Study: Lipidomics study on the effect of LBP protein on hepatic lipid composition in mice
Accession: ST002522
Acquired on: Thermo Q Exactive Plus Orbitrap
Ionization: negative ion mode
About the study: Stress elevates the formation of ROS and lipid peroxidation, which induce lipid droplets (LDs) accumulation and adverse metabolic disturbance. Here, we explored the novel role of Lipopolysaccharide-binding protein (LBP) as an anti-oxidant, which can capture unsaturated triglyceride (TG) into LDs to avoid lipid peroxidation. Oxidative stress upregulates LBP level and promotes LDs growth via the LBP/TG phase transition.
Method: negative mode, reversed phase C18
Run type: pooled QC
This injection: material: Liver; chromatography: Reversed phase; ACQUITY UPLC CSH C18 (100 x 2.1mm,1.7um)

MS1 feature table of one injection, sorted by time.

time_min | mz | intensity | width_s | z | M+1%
16.88 | 890.814 | 8.0e5 | 5 | 1 | 67
16.88 | 279.231 | 1.2e5 | 63 | - | -
16.90 | 942.845 | 3.0e5 | 8 | 1 | 67
16.90 | 953.777 | 7.9e4 | 11 | 1 | 69
16.92 | 669.455 | 2.7e5 | 9 | 1 | 47
16.92 | 653.460 | 2.3e5 | 9 | 1 | 45
16.92 | 344.133 | 1.1e5 | 17 | - | -
16.92 | 992.860 | 7.6e4 | 7 | - | -
16.94 | 236.104 | 1.4e5 | 18 | - | -
16.94 | 491.356 | 1.1e5 | 14 | - | -
16.94 | 221.153 | 9.4e4 | 14 | - | -
16.97 | 265.146 | 9.9e5 | 11 | 1 | 11
16.97 | 248.959 | 6.3e5 | 9 | - | -
16.97 | 316.946 | 6.2e5 | 9 | - | -
16.97 | 920.816 | 5.2e5 | 5 | - | -
16.97 | 377.270 | 3.2e5 | 15 | 1 | 22
16.97 | 367.904 | 3.0e5 | 11 | - | -
16.97 | 384.933 | 2.7e5 | 7 | - | -
16.97 | 394.888 | 2.6e5 | 11 | - | -
16.97 | 980.860 | 2.1e5 | 4 | 1 | 73
16.97 | 242.942 | 2.1e5 | 52 | - | -
16.97 | 459.324 | 2.0e5 | 14 | - | -
16.97 | 452.920 | 2.0e5 | 7 | - | -
16.97 | 378.916 | 1.9e5 | 7 | - | -
16.97 | 505.329 | 1.7e5 | 11 | 1 | 35
16.97 | 262.878 | 1.3e5 | 14 | - | -
16.97 | 310.929 | 1.3e5 | 9 | - | -
16.97 | 232.711 | 1.2e5 | 5 | - | -
16.97 | 877.659 | 1.2e5 | 11 | 1 | 70
16.97 | 326.901 | 1.1e5 | 12 | - | -
16.97 | 294.177 | 1.1e5 | 17 | - | -
16.97 | 361.161 | 1.1e5 | 12 | - | -
16.97 | 276.797 | 9.5e4 | 8 | - | -
16.97 | 202.013 | 9.0e4 | 375 | - | -
16.97 | 919.705 | 8.6e4 | 15 | - | -
16.97 | 402.882 | 8.5e4 | 12 | - | -
16.97 | 435.891 | 8.2e4 | 7 | - | -
16.97 | 213.013 | 7.8e4 | 8 | - | -
16.99 | 802.556 | 2.5e5 | 7 | 1 | 52
16.99 | 804.571 | 1.7e5 | 8 | - | -
16.99 | 851.558 | 1.2e5 | 7 | - | -
16.99 | 830.587 | 1.1e5 | 7 | - | -
16.99 | 854.586 | 1.1e5 | 8 | - | -
17.06 | 903.761 | 3.1e5 | 5 | 1 | 70
17.06 | 929.777 | 1.4e5 | 7 | 1 | 77
17.10 | 281.247 | 4.7e5 | 75 | 1 | 21
17.12 | 1125.945 | 1.5e5 | 5 | 1 | 79
17.15 | 850.556 | 9.1e5 | 5 | 1 | 54
17.15 | 885.545 | 8.9e5 | 5 | 1 | 49
17.15 | 804.571 | 8.5e5 | 5 | 1 | 46
17.15 | 830.587 | 6.2e5 | 5 | 1 | 51
17.15 | 854.587 | 6.0e5 | 5 | 1 | 48
17.15 | 764.517 | 5.1e5 | 5 | - | -
17.15 | 738.504 | 4.8e5 | 5 | 1 | 45
17.15 | 790.535 | 3.9e5 | 5 | - | -
17.15 | 742.535 | 2.5e5 | 8 | - | -
17.15 | 788.519 | 2.3e5 | 7 | - | -
17.15 | 878.586 | 2.0e5 | 5 | - | -
17.15 | 877.658 | 1.4e5 | 12 | 1 | 68
17.15 | 692.616 | 1.1e5 | 8 | - | -
17.15 | 694.631 | 1.1e5 | 8 | - | -
17.15 | 697.482 | 1.1e5 | 5 | - | -
17.15 | 831.655 | 1.1e5 | 10 | - | -
17.15 | 213.018 | 8.2e4 | 19 | - | -
17.17 | 239.901 | 2.3e5 | 125 | - | -
17.21 | 984.892 | 1.1e5 | 5 | 1 | 79
17.24 | 316.946 | 5.5e5 | 11 | - | -
17.24 | 248.959 | 5.5e5 | 12 | - | -
17.24 | 948.847 | 4.6e5 | 5 | 1 | 87
17.24 | 276.797 | 3.3e5 | 7 | - | -
17.24 | 588.688 | 2.7e5 | 20 | - | -
17.24 | 384.933 | 2.6e5 | 8 | - | -
17.24 | 394.888 | 2.4e5 | 13 | - | -
17.24 | 452.920 | 2.4e5 | 8 | - | -
17.24 | 333.133 | 2.3e5 | 5 | - | -
17.24 | 211.881 | 2.3e5 | 4 | - | -
17.24 | 262.878 | 2.0e5 | 5 | - | -
17.24 | 378.916 | 1.7e5 | 12 | - | -
17.24 | 361.161 | 1.5e5 | 12 | - | -
17.24 | 435.891 | 1.3e5 | 10 | - | -
17.24 | 310.929 | 1.1e5 | 12 | - | -
17.24 | 326.901 | 1.0e5 | 12 | - | -
17.24 | 379.707 | 8.7e4 | 18 | - | -
17.24 | 1448.958 | 8.0e4 | 12 | 1 | 120
17.24 | 439.886 | 7.9e4 | 8 | - | -
17.26 | 587.687 | 1.3e5 | 20 | - | -
17.26 | 925.795 | 8.6e4 | 14 | 1 | 85
17.28 | 248.971 | 6.5e5 | 168 | - | -
17.28 | 216.005 | 1.7e5 | 18 | - | -
17.28 | 362.734 | 9.1e4 | 16 | - | -
17.30 | 405.265 | 2.3e5 | 7 | - | -
17.30 | 931.793 | 1.7e5 | 5 | - | -
17.30 | 1486.155 | 1.6e5 | 9 | 1 | 109
17.30 | 242.174 | 1.4e5 | 270 | - | -
17.33 | 283.776 | 9.0e4 | 18 | - | -
17.35 | 669.455 | 2.2e5 | 19 | 1 | 44
17.35 | 653.460 | 2.2e5 | 9 | 1 | 35
17.35 | 763.605 | 1.3e5 | 8 | 1 | 40
17.35 | 227.091 | 8.2e4 | 335 | - | -
17.37 | 946.876 | 8.2e5 | 5 | 1 | 71
17.37 | 229.872 | 1.5e5 | 138 | - | -
17.37 | 972.891 | 1.3e5 | 7 | 1 | 57
17.42 | 262.878 | 2.1e5 | 11 | - | -
17.42 | 285.907 | 7.6e4 | 136 | - | -
17.44 | 802.556 | 2.2e5 | 8 | 1 | 46
17.44 | 1449.969 | 9.8e4 | 12 | - | -
17.46 | 766.535 | 3.6e5 | 8 | 1 | 51
17.46 | 850.556 | 2.5e5 | 7 | 1 | 60
17.46 | 826.556 | 2.4e5 | 8 | 1 | 52
17.46 | 804.571 | 1.6e5 | 8 | - | -
17.46 | 986.907 | 1.3e5 | 5 | 1 | 72
17.48 | 276.797 | 5.1e5 | 10 | - | -
17.48 | 211.881 | 3.9e5 | 10 | - | -
17.48 | 762.504 | 2.8e5 | 8 | 1 | 40
17.48 | 885.545 | 2.4e5 | 8 | 1 | 63
17.48 | 927.813 | 2.2e5 | 22 | 1 | 69
17.48 | 764.518 | 1.2e5 | 10 | - | -
17.51 | 919.706 | 1.2e5 | 18 | 1 | 71
17.55 | 1554.218 | 2.1e5 | 7 | 1 | 126
17.58 | 293.174 | 6.3e5 | 191 | - | -
17.58 | 375.711 | 2.0e5 | 22 | - | -
17.58 | 285.773 | 9.3e4 | 29 | - | -
17.60 | 762.504 | 2.3e5 | 5 | - | -
17.60 | 802.556 | 2.1e5 | 5 | 1 | 52
17.60 | 850.556 | 1.8e5 | 5 | - | -
17.60 | 804.571 | 1.7e5 | 7 | - | -
17.60 | 767.538 | 1.5e5 | 7 | - | -
17.60 | 854.587 | 1.4e5 | 5 | 1 | 49
17.60 | 885.545 | 1.4e5 | 5 | - | -
17.60 | 830.587 | 1.1e5 | 15 | - | -
17.60 | 764.519 | 9.9e4 | 5 | - | -
17.60 | 738.504 | 9.6e4 | 8 | - | -
17.64 | 929.828 | 3.6e5 | 10 | 1 | 63
17.64 | 925.797 | 1.7e5 | 10 | 1 | 87
17.64 | 1447.955 | 7.7e4 | 49 | - | -
17.67 | 384.933 | 2.1e5 | 42 | - | -
17.67 | 975.833 | 8.5e4 | 14 | 1 | 65
17.69 | 211.881 | 6.2e5 | 166 | - | -
17.69 | 262.878 | 3.4e5 | 23 | - | -
17.69 | 377.708 | 1.4e5 | 18 | - | -
17.74 | 826.556 | 2.5e5 | 8 | - | -
17.74 | 850.556 | 2.4e5 | 8 | - | -
17.74 | 805.573 | 9.4e4 | 6 | - | -
17.76 | 763.605 | 1.3e5 | 7 | - | -
17.83 | 977.848 | 8.2e4 | 6 | - | -
17.85 | 931.844 | 2.2e5 | 7 | 1 | 75
17.87 | 830.587 | 1.3e5 | 8 | - | -
18.03 | 885.545 | 2.0e5 | 5 | - | -
18.05 | 262.767 | 4.9e5 | 68 | 1 | 8
18.05 | 260.770 | 4.5e5 | 49 | - | -
18.05 | 358.698 | 1.6e5 | 20 | - | -
18.05 | 266.762 | 1.2e5 | 56 | - | -
18.19 | 1258.118 | 7.3e5 | 6 | 1 | 86
18.26 | 221.841 | 2.1e5 | 142 | - | -
18.28 | 216.005 | 2.0e5 | 133 | - | -
18.37 | 1327.183 | 3.2e5 | 6 | - | -
18.40 | 259.814 | 1.4e5 | 86 | - | -
18.42 | 255.820 | 3.4e5 | 99 | - | -
18.46 | 347.755 | 7.6e4 | 44 | - | -
18.48 | 257.817 | 3.3e5 | 90 | - | -
18.48 | 219.843 | 3.2e5 | 122 | - | -
18.48 | 850.556 | 1.3e5 | 16 | 1 | 60
18.53 | 215.024 | 7.9e4 | 213 | - | -
18.67 | 346.880 | 1.8e5 | 107 | - | -
18.69 | 202.938 | 9.0e4 | 171 | - | -
18.74 | 299.864 | 1.5e5 | 121 | - | -
18.83 | 235.924 | 1.0e6 | 230 | - | -
18.83 | 233.929 | 1.0e5 | 207 | - | -
18.83 | 281.948 | 8.2e4 | 159 | - | -
18.88 | 317.963 | 8.3e4 | 173 | - | -
18.90 | 239.948 | 4.9e5 | 167 | - | -
18.90 | 264.028 | 2.3e5 | 184 | - | -
18.90 | 247.981 | 1.3e5 | 219 | - | -
18.90 | 522.192 | 1.2e5 | 171 | - | -
18.90 | 339.252 | 7.5e4 | 398 | - | -
18.94 | 297.867 | 1.7e5 | 118 | - | -
18.94 | 201.939 | 7.7e4 | 171 | - | -
18.99 | 218.815 | 1.2e5 | 52 | - | -
18.99 | 310.751 | 8.0e4 | 54 | - | -
19.01 | 350.123 | 1.3e5 | 149 | - | -
19.06 | 1785.590 | 1.0e5 | 7 | - | -
19.10 | 216.995 | 4.3e5 | 717 | - | -
19.13 | 383.674 | 1.2e5 | 17 | - | -
19.13 | 220.812 | 9.6e4 | 60 | - | -
19.15 | 505.329 | 2.7e5 | 182 | - | -
19.15 | 459.324 | 2.7e5 | 197 | 1 | 37
19.15 | 473.612 | 2.7e5 | 44 | - | -
19.15 | 291.739 | 1.8e5 | 25 | - | -
19.15 | 1786.603 | 1.0e5 | 22 | 1 | 110
19.15 | 201.800 | 1.0e5 | 73 | - | -
19.17 | 471.615 | 8.5e5 | 40 | - | -
19.17 | 289.742 | 5.9e5 | 30 | - | -
19.17 | 287.745 | 5.9e5 | 29 | - | -
19.17 | 492.106 | 5.1e5 | 118 | 1 | 23
19.17 | 563.550 | 4.4e5 | 40 | - | -
19.17 | 252.776 | 2.6e5 | 74 | - | -
19.17 | 496.099 | 2.1e5 | 108 | 1 | 31
19.17 | 344.883 | 1.9e5 | 100 | - | -
19.17 | 254.773 | 1.7e5 | 47 | - | -
19.17 | 344.711 | 1.0e5 | 25 | - | -
